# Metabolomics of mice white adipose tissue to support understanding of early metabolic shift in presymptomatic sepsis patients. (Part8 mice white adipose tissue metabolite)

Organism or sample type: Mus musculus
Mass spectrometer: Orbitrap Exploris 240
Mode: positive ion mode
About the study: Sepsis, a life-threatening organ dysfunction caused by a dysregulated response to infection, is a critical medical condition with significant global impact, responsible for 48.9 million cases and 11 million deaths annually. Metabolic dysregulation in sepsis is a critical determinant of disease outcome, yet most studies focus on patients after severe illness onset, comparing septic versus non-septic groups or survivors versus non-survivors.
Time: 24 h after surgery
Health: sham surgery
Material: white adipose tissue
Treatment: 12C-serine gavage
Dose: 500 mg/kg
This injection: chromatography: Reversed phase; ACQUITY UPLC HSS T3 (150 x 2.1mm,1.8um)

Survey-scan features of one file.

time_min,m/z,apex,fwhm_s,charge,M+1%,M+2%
6.46,202.180,4.3e5,3,-,-,-
6.46,81.070,2.8e5,3,-,-,-
6.46,234.134,1.9e5,3,-,-,-
6.46,127.075,1.9e5,4,-,-,-
6.46,462.291,1.5e5,4,-,-,-
6.46,292.175,7.9e4,3,-,-,-
6.46,122.060,6.3e4,5,-,-,-
6.46,104.071,6.1e4,142,-,-,-
6.46,167.069,5.6e4,6,-,-,-
6.47,156.102,2.8e5,3,-,-,-
6.47,270.191,1.3e5,3,-,-,-
6.47,298.097,1.1e5,3,-,-,-
6.47,174.112,9.3e4,3,-,-,-
6.47,139.075,8.7e4,18,-,-,-
6.47,188.128,8.3e4,5,-,-,-
6.47,121.065,6.6e4,5,-,-,-
6.47,196.095,5.6e4,3,-,-,-
6.48,389.588,4.0e5,5,3,38,-
6.48,222.149,1.4e5,5,-,-,-
6.49,460.239,2.0e5,3,-,-,-
6.49,328.196,1.7e5,3,-,-,-
6.49,158.118,1.5e5,5,-,-,-
6.49,283.263,6.5e4,68,-,-,-
6.49,243.122,5.3e4,12,-,-,-
6.50,179.128,9.9e4,8,-,-,-
6.50,218.139,9.6e4,4,-,-,-
6.50,180.099,8.1e4,4,-,-,-
6.50,131.961,6.4e4,65,-,-,-
6.50,101.096,5.6e4,37,-,-,-
6.50,189.112,5.5e4,4,-,-,-
6.51,163.096,1.2e5,3,-,-,-
6.51,71.049,1.0e5,4,-,-,-
6.51,200.128,8.5e4,10,-,-,-
6.51,191.128,7.2e4,6,-,-,-
6.51,287.149,6.0e4,226,-,-,-
6.51,253.068,6.0e4,15,-,-,-
6.51,75.044,5.6e4,32,-,-,-
6.51,209.165,5.5e4,3,-,-,-
6.52,414.249,3.7e5,3,-,-,-
6.52,665.289,1.3e5,3,2,90,-
6.52,217.068,5.5e4,46,-,-,-
6.53,99.044,1.6e5,5,-,-,-
6.53,297.191,1.5e5,3,-,-,-
6.53,160.133,1.3e5,3,-,-,-
6.53,204.138,1.2e5,2,-,-,-
6.53,182.115,6.6e4,5,-,-,-
6.53,114.128,6.1e4,3,-,-,-
6.53,142.123,6.0e4,5,-,-,-
6.53,97.101,5.3e4,8,-,-,-
6.55,418.265,1.8e5,3,-,-,-
6.55,217.107,9.4e4,5,-,-,-
6.56,372.202,4.4e5,3,-,-,-
6.56,253.164,2.7e5,3,-,-,-
6.56,195.088,2.3e5,3,-,-,-
6.56,213.073,9.9e4,3,-,-,-
6.56,197.081,7.1e4,4,-,-,-
6.57,69.045,6.0e5,67,-,-,-
6.57,504.265,1.8e5,3,-,-,-
6.57,349.217,1.2e5,3,-,-,-
6.57,322.915,8.4e4,143,-,-,-
6.57,302.196,5.9e4,5,-,-,-
6.57,205.988,5.8e4,38,-,-,-
6.57,70.065,5.3e4,59,-,-,-
6.58,223.154,2.5e5,7,-,-,-
6.58,415.254,1.7e5,3,-,-,-
6.58,128.071,6.5e4,106,-,-,-
6.59,177.091,9.9e4,4,-,-,-
6.59,236.072,7.7e4,53,-,-,-
6.59,87.080,7.7e4,25,-,-,-
6.59,432.783,6.2e4,4,-,-,-
6.60,490.286,5.6e5,3,1,24,-
6.60,372.223,2.2e5,3,-,-,-
6.60,314.217,1.8e5,4,-,-,-
6.60,314.850,1.3e5,64,-,-,-
6.60,312.165,9.6e4,2,-,-,-
6.60,90.977,8.9e4,22,-,-,-
6.60,382.837,6.8e4,25,-,-,-
6.60,230.175,6.6e4,3,-,-,-
6.62,497.480,3.7e5,3,2,72,-
6.62,225.160,2.8e5,3,-,-,-
6.62,111.092,1.4e5,65,-,-,-
6.62,118.979,9.0e4,87,-,-,-
6.62,114.066,8.1e4,34,-,-,-
6.63,187.096,4.1e5,3,-,-,-
6.63,171.102,2.9e5,3,-,-,-
6.63,125.096,1.7e5,8,-,-,-
6.63,153.091,1.5e5,3,-,-,-
6.63,111.080,1.4e5,3,-,-,-
6.63,209.078,1.2e5,3,-,-,-
6.63,123.080,1.1e5,6,-,-,-
6.63,204.123,1.0e5,2,-,-,-
6.63,151.075,9.5e4,3,-,-,-
6.63,99.080,8.8e4,3,-,-,-
6.63,188.128,7.1e4,5,-,-,-
6.64,393.755,2.3e5,3,-,-,-
6.64,199.126,1.4e5,16,-,-,-
6.67,116.061,5.6e5,3,-,-,-
6.71,167.107,4.9e5,8,-,-,-
6.71,149.117,1.9e5,4,-,-,-
6.71,196.170,1.6e5,35,-,-,-
6.73,393.755,5.1e5,3,2,38,-
6.73,73.065,4.0e5,5,-,-,-
6.73,183.100,3.0e5,5,-,-,-
6.73,143.107,2.9e5,11,-,-,-
6.73,225.131,2.5e5,32,-,-,-
6.73,725.467,1.7e5,3,-,-,-
6.73,119.959,1.5e5,34,-,-,-
6.73,130.086,1.2e5,33,-,-,-
6.73,175.090,8.8e4,11,-,-,-
6.73,262.839,8.0e4,3,-,-,-
6.73,139.112,7.6e4,11,-,-,-
6.74,578.338,4.6e5,3,-,-,-
6.74,306.191,4.3e5,3,-,-,-
6.74,223.154,2.7e5,3,-,-,-
6.74,100.076,1.9e5,35,-,-,-
6.74,129.091,1.3e5,5,-,-,-
6.74,103.075,1.1e5,4,-,-,-
6.74,102.091,1.0e5,33,-,-,-
6.74,333.300,9.6e4,33,-,-,-
6.74,99.080,7.8e4,10,-,-,-
6.74,331.079,7.8e4,4,-,-,-
6.74,198.185,7.1e4,23,-,-,-
6.74,205.084,6.7e4,6,-,-,-
6.74,444.807,6.4e4,10,-,-,-
6.75,206.154,5.7e5,3,-,-,-
6.75,310.150,4.3e5,5,-,-,-
6.75,123.117,4.2e5,3,-,-,-
6.75,209.115,3.5e5,3,-,-,-
6.75,107.085,2.8e5,5,-,-,-
6.75,187.126,1.8e5,35,-,-,-
6.75,194.025,1.3e5,3,-,-,-
6.75,271.116,1.1e5,5,-,-,-
6.75,223.094,8.6e4,9,-,-,-
6.75,93.070,8.1e4,11,-,-,-
6.75,199.058,7.8e4,9,-,-,-
6.75,233.175,5.5e4,9,-,-,-
6.76,460.275,2.2e5,3,-,-,-
6.76,169.122,1.5e5,4,-,-,-
6.76,132.102,6.4e4,9,-,-,-
6.77,117.091,2.9e5,8,-,-,-
6.77,293.123,2.5e5,4,-,-,-
6.77,550.343,1.5e5,3,-,-,-
6.77,133.086,1.2e5,33,-,-,-
6.77,114.066,8.0e4,11,-,-,-
6.77,253.141,7.3e4,9,-,-,-
6.77,460.780,6.1e4,9,-,-,-
6.77,675.853,6.0e4,3,-,-,-
6.78,233.102,4.5e5,5,-,-,-
6.78,622.364,2.3e5,3,-,-,-
6.78,733.128,1.8e5,3,-,-,-
6.78,173.081,1.5e5,3,-,-,-
6.78,117.055,1.4e5,7,-,-,-
6.78,402.270,1.3e5,3,-,-,-
6.78,518.982,1.3e5,3,2,71,-
6.78,283.175,1.1e5,34,-,-,-
6.78,244.154,7.0e4,10,-,-,-
6.78,149.961,6.7e4,9,-,-,-
6.78,159.113,5.9e4,7,-,-,-
6.79,346.324,3.2e5,3,3,90,-
6.79,311.686,2.1e5,3,-,-,-
6.79,236.072,9.9e4,33,-,-,-
6.79,117.070,8.9e4,7,-,-,-
6.79,91.054,5.6e4,6,-,-,-
6.80,193.143,6.1e5,6,1,10,-
6.80,215.125,3.5e5,6,-,-,-
6.80,88.022,2.2e5,3,-,-,-
6.80,328.233,1.9e5,4,-,-,-
6.80,311.207,1.6e5,5,-,-,-
6.80,139.123,1.1e5,3,-,-,-
6.80,243.123,5.4e4,8,-,-,-
6.81,188.093,2.7e5,4,-,-,-
6.81,127.075,1.6e5,9,-,-,-
6.81,167.071,1.3e5,4,-,-,-
6.81,175.096,5.6e4,3,-,-,-
6.81,192.102,5.3e4,3,-,-,-
6.83,143.070,3.1e5,3,-,-,-
6.83,333.699,2.6e5,3,-,-,-
6.83,504.301,2.4e5,3,-,-,-
6.83,296.183,2.3e5,3,-,-,-
6.83,350.217,1.8e5,3,-,-,-
6.83,131.052,1.1e5,3,-,-,-
6.83,159.982,6.5e4,8,-,-,-
6.83,125.032,6.5e4,7,-,-,-
6.83,198.149,6.1e4,5,-,-,-
6.84,304.696,2.8e5,3,-,-,-
6.84,202.144,2.7e5,5,-,-,-
6.84,125.096,2.7e5,15,-,-,-
6.84,152.107,2.5e5,3,-,-,-
6.84,142.123,2.1e5,3,-,-,-
6.84,135.080,2.0e5,3,-,-,-
6.84,342.212,1.8e5,3,-,-,-
6.84,203.128,1.1e5,4,-,-,-
6.84,124.112,8.5e4,3,-,-,-
6.84,184.133,7.9e4,12,-,-,-
6.84,97.101,7.8e4,6,-,-,-
6.84,252.144,5.4e4,3,-,-,-
6.85,153.091,3.3e5,7,-,-,-
6.85,232.154,3.2e5,3,-,-,-
6.85,211.133,2.3e5,29,-,-,-
6.85,214.144,1.9e5,3,-,-,-
6.85,284.207,1.4e5,5,-,-,-
6.85,446.296,1.2e5,3,-,-,-
6.85,159.102,1.1e5,3,-,-,-
6.85,181.084,9.1e4,4,-,-,-
6.85,213.112,8.6e4,11,-,-,-
6.85,182.118,8.5e4,4,-,-,-
6.85,254.138,7.6e4,3,-,-,-
6.85,151.075,5.4e4,8,-,-,-
6.86,154.123,1.3e5,5,-,-,-
6.86,119.086,7.9e4,5,-,-,-
6.86,67.054,7.2e4,5,-,-,-
6.87,364.225,2.7e5,3,-,-,-
6.87,187.133,1.8e5,4,-,-,-
6.87,210.089,1.5e5,3,-,-,-
6.87,242.115,1.0e5,3,-,-,-
6.87,123.092,8.0e4,9,-,-,-
6.88,326.709,4.6e5,3,-,-,-
6.88,109.101,4.5e5,9,-,-,-
6.88,149.023,2.8e5,3,-,-,-
6.88,372.259,2.0e5,4,-,-,-
6.88,548.328,1.6e5,3,-,-,-
6.88,287.148,1.1e5,33,-,-,-
6.88,255.120,9.7e4,5,-,-,-
6.89,163.039,3.8e5,3,-,-,-
6.90,245.149,6.0e5,3,-,-,-
6.90,241.068,5.5e5,3,-,-,-
6.90,140.107,4.7e5,3,-,-,-
6.90,95.085,4.6e5,7,-,-,-
6.90,283.105,2.6e5,3,-,-,-
6.90,84.044,1.2e5,34,-,-,-
6.90,156.102,6.7e4,23,-,-,-
6.91,696.438,5.9e5,3,-,-,-
6.91,357.236,4.8e5,3,-,-,-
6.91,348.722,4.3e5,3,-,-,-
6.91,111.044,1.6e5,4,-,-,-
6.91,199.096,1.6e5,8,-,-,-
6.91,127.112,7.9e4,9,-,-,-
6.91,248.900,7.2e4,33,-,-,-
6.93,239.089,2.6e5,3,-,-,-
6.93,155.070,2.5e5,4,-,-,-
6.93,74.060,1.8e5,36,-,-,-
6.94,578.040,1.5e5,10,3,93,-
6.94,225.110,1.4e5,33,-,-,-
6.94,139.075,9.2e4,29,-,-,-
6.95,740.464,3.4e5,2,-,-,-
6.95,298.163,2.1e5,3,-,-,-
6.95,87.044,2.0e5,11,-,-,-
6.95,237.170,1.5e5,8,-,-,-
6.95,416.285,1.1e5,3,-,-,-
6.95,111.080,1.0e5,32,-,-,-
6.95,146.081,9.6e4,33,-,-,-
6.95,214.144,8.5e4,10,-,-,-
6.95,223.094,8.2e4,9,-,-,-
6.95,243.122,7.8e4,17,-,-,-
6.95,89.964,7.1e4,19,-,-,-
6.95,129.091,7.1e4,3,-,-,-
6.95,154.123,6.2e4,11,-,-,-
6.95,131.118,5.4e4,11,-,-,-
6.96,227.175,4.7e5,3,-,-,-
6.96,294.179,4.0e5,3,-,-,-
6.96,370.736,3.9e5,3,2,46,-
6.96,115.075,3.6e5,3,-,-,-
6.96,182.190,3.6e5,3,-,-,-
6.96,272.197,2.9e5,3,-,-,-
6.96,201.112,1.4e5,4,-,-,-
6.96,177.112,1.1e5,4,-,-,-
6.96,636.381,9.3e4,4,-,-,-
6.96,72.044,8.5e4,33,-,-,-
6.97,453.344,4.5e5,3,-,-,-
6.97,933.229,1.3e5,3,-,-,-
6.97,933.464,1.2e5,3,-,-,-
6.97,168.919,7.2e4,21,-,-,-
6.97,433.781,6.9e4,7,-,-,-
6.97,434.032,6.8e4,7,-,-,-
6.97,233.175,5.8e4,10,-,-,-
6.98,231.135,3.2e5,5,-,-,-
6.98,392.749,2.4e5,3,-,-,-
6.98,179.070,2.4e5,2,-,-,-
6.98,933.523,1.9e5,3,-,-,-
6.98,933.346,1.6e5,4,-,-,-
6.98,784.490,1.4e5,3,-,-,-
6.98,933.583,1.2e5,4,-,-,-
6.98,213.147,9.7e4,3,-,-,-
6.98,151.075,9.7e4,8,-,-,-
6.99,281.196,1.6e5,6,-,-,-
6.99,102.128,9.8e4,33,-,-,-
7.00,763.403,2.6e5,4,-,-,-
7.00,426.212,2.4e5,2,-,-,-
7.00,901.927,2.1e5,5,-,-,-
7.00,342.189,2.0e5,3,-,-,-
7.00,826.934,1.9e5,3,-,-,-
7.00,826.851,1.7e5,3,-,-,-
7.00,826.767,1.5e5,4,-,-,-
7.00,535.344,1.2e5,7,2,67,-
7.00,826.685,1.0e5,3,-,-,-
7.00,460.312,9.3e4,3,-,-,-
7.00,203.080,5.4e4,8,-,-,-
7.02,219.123,4.2e5,3,-,-,-
7.02,277.128,3.4e5,3,-,-,-
7.02,252.207,3.3e5,3,-,-,-
7.02,195.099,3.0e5,4,-,-,-
7.02,299.110,2.6e5,3,-,-,-
7.02,294.155,2.1e5,3,-,-,-
7.02,240.121,1.6e5,3,-,-,-
7.02,157.086,1.4e5,3,-,-,-
7.02,116.071,1.2e5,33,-,-,-
7.02,189.112,8.9e4,3,-,-,-
7.03,227.212,3.2e5,3,-,-,-
7.03,294.215,2.8e5,3,-,-,-
7.03,116.107,2.8e5,3,-,-,-
7.03,818.107,1.9e5,3,-,-,-
7.03,83.060,9.8e4,33,-,-,-
7.03,135.080,6.1e4,10,-,-,-
7.03,144.102,5.7e4,7,-,-,-
7.03,199.058,5.6e4,9,-,-,-
7.03,175.036,5.2e4,8,-,-,-
7.04,212.176,3.7e5,3,-,-,-
7.04,266.223,2.4e5,3,-,-,-
7.04,99.044,1.4e5,21,-,-,-
7.04,779.437,1.4e5,3,-,-,-
7.04,143.118,1.1e5,3,-,-,-
7.04,158.096,9.8e4,33,-,-,-
7.04,245.138,9.0e4,6,-,-,-
7.04,251.126,6.1e4,7,-,-,-
7.04,168.102,5.5e4,4,-,-,-
7.05,111.117,4.4e5,3,-,-,-
7.05,69.070,3.1e5,3,-,-,-
7.05,276.126,2.8e5,3,-,-,-
7.05,141.091,2.2e5,19,-,-,-
7.05,166.123,1.7e5,3,-,-,-
7.05,779.341,1.6e5,3,-,-,-
7.05,779.149,1.5e5,4,-,-,-
7.05,818.059,1.4e5,3,-,-,-
7.05,231.159,1.1e5,7,-,-,-
7.05,249.170,1.0e5,6,-,-,-
7.05,181.085,7.6e4,7,-,-,-
7.05,298.877,6.8e4,11,-,-,-
7.05,129.052,6.1e4,9,-,-,-
7.05,83.049,5.9e4,7,-,-,-
7.06,158.118,2.4e5,4,-,-,-
7.06,213.110,1.8e5,4,-,-,-
7.06,123.080,1.7e5,35,-,-,-
7.06,159.102,1.0e5,9,-,-,-
7.06,228.159,1.0e5,5,-,-,-
7.06,271.115,9.7e4,9,-,-,-
7.06,294.118,8.5e4,3,-,-,-
7.06,114.055,7.4e4,11,-,-,-
7.06,166.086,7.0e4,7,-,-,-
7.06,608.385,5.4e4,9,-,-,-
7.07,453.344,4.5e5,3,-,-,-
7.07,221.138,1.1e5,5,-,-,-
7.07,342.249,9.7e4,6,-,-,-
7.07,86.096,8.3e4,31,-,-,-
7.08,325.222,6.1e5,5,1,16,-
7.08,339.228,2.2e5,3,-,-,-
7.08,347.204,1.4e5,5,-,-,-
7.08,83.085,9.0e4,33,-,-,-
7.08,135.969,5.6e4,5,-,-,-
7.09,245.100,1.4e5,33,-,-,-
7.09,769.607,7.9e4,3,-,-,-
7.10,263.149,2.4e5,3,-,-,-
7.10,845.868,1.4e5,3,-,-,-
7.10,769.153,1.3e5,3,-,-,-
7.10,939.962,8.9e4,3,-,-,-
7.10,211.094,7.8e4,5,-,-,-
7.11,245.138,3.3e5,3,-,-,-
7.11,285.131,2.0e5,3,-,-,-
7.11,386.275,1.3e5,6,-,-,-
7.11,278.888,9.8e4,34,-,-,-
7.11,199.133,9.0e4,19,-,-,-
7.11,282.883,6.0e4,10,-,-,-
7.13,306.155,3.0e5,3,-,-,-
7.13,184.133,2.7e5,3,-,-,-
7.13,769.244,1.9e5,3,-,-,-
7.13,846.068,1.8e5,5,-,-,-
7.13,87.080,1.6e5,27,-,-,-
7.13,311.110,1.3e5,3,-,-,-
7.13,229.107,1.1e5,3,-,-,-
7.13,147.080,1.1e5,3,-,-,-
7.14,280.238,5.4e5,3,-,-,-
7.14,249.110,1.2e5,3,-,-,-
7.14,149.096,1.2e5,11,-,-,-
7.14,460.780,1.0e5,19,-,-,-
7.14,114.066,7.0e4,14,-,-,-
7.14,332.860,5.9e4,5,-,-,-
7.15,229.143,4.9e5,3,-,-,-
7.15,269.136,3.2e5,4,-,-,-
7.15,277.141,3.1e5,3,-,-,-
7.15,301.162,2.9e5,3,-,-,-
7.15,128.107,2.2e5,5,-,-,-
7.15,172.152,1.2e5,34,-,-,-
7.15,246.170,1.2e5,5,-,-,-
7.15,175.096,1.0e5,4,-,-,-
7.15,279.159,9.5e4,19,-,-,-
7.15,177.091,9.3e4,5,-,-,-
7.15,88.112,9.1e4,29,-,-,-
7.15,131.961,9.0e4,20,-,-,-
7.15,267.925,8.0e4,17,-,-,-
7.16,241.141,4.5e5,4,-,-,-
7.16,186.149,2.5e5,5,-,-,-
